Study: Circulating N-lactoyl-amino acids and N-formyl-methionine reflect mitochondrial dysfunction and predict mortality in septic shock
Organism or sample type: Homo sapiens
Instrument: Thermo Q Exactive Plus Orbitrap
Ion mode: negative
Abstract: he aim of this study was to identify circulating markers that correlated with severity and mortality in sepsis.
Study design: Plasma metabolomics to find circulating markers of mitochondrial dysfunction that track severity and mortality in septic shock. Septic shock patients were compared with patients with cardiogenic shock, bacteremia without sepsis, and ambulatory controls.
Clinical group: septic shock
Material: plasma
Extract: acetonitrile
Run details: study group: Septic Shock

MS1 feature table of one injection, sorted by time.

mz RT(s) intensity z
132.057 856 6.9e4 -
235.122 856 6.9e4 -
116.025 856 6.5e4 -
221.155 856 4.3e4 -
117.046 856 3.6e4 -
183.068 856 3.1e4 -
134.047 857 8.8e4 -
292.192 857 4.3e4 -
156.057 857 4.3e4 -
181.052 857 3.1e4 -
142.041 858 9.6e4 -
244.961 861 1.7e5 -
167.983 861 1.2e5 -
228.005 861 7.0e4 -
184.995 861 5.3e4 -
229.002 861 4.8e4 -
227.005 862 6.7e5 -
304.928 862 1.8e5 -
233.978 862 1.1e5 -
391.289 862 9.6e4 1
168.981 863 8.9e4 -
285.990 863 8.7e4 -
350.861 863 5.8e4 1
305.927 863 4.0e4 -
329.031 865 5.5e4 -
214.969 865 4.2e4 -
196.910 865 3.6e4 -
292.946 866 2.8e5 -
293.945 866 4.8e4 -
328.985 867 4.7e4 -
189.090 867 3.8e4 -
330.990 867 3.6e4 -
234.922 869 1.0e5 -
136.936 869 4.1e4 -
181.010 870 3.8e5 1
246.981 870 1.6e5 -
294.943 870 3.1e4 -
257.016 871 1.0e5 -
262.955 871 6.8e4 -
336.964 871 6.5e4 -
172.950 871 6.0e4 -
286.974 871 4.1e4 -
196.984 873 3.9e4 -
344.006 874 7.7e4 -
233.924 876 1.6e5 -
172.966 878 5.7e4 -
248.987 880 1.0e5 -
156.944 880 8.8e4 -
268.998 880 3.3e4 -
164.012 883 4.1e4 -
316.981 883 4.0e4 -
173.958 884 9.5e5 1
315.042 884 9.1e5 1
174.955 884 6.1e5 -
310.902 884 5.1e5 -
292.892 884 3.5e5 -
197.994 884 1.5e5 -
311.902 884 9.2e4 -
313.053 884 9.1e4 1
334.939 884 8.8e4 1
293.891 884 7.3e4 -
374.328 884 6.7e4 -
178.984 884 5.1e4 -
270.935 884 5.1e4 -
294.888 884 4.4e4 -
84.951 884 3.3e4 -
257.960 884 3.2e4 -
254.961 886 3.3e5 -
256.961 886 2.0e5 -
155.947 886 1.2e5 -
312.899 886 6.4e4 -
381.977 886 4.5e4 -
255.960 886 3.4e4 -
474.843 886 3.3e4 -
198.991 887 9.5e4 -
82.954 888 8.6e4 -
172.951 889 6.7e4 -
74.025 891 6.6e4 -
348.935 892 6.6e4 -
396.866 892 4.6e4 -
338.964 892 3.4e4 -
418.902 893 1.3e5 -
276.943 895 6.4e4 -
414.876 895 3.8e4 -
210.932 896 9.9e5 -
286.912 896 4.3e5 -
250.982 896 2.5e5 -
288.909 896 2.1e5 -
209.934 896 2.1e5 1
252.979 896 1.0e5 -
98.967 896 8.4e4 -
130.957 896 7.3e4 -
287.912 896 7.0e4 -
364.889 896 6.2e4 -
212.929 896 6.0e4 -
278.998 896 4.6e4 -
366.886 896 3.4e4 -
122.025 897 6.9e4 -
417.906 897 4.0e4 -
419.902 897 3.7e4 -
268.902 897 3.4e4 -
440.885 904 4.7e4 -
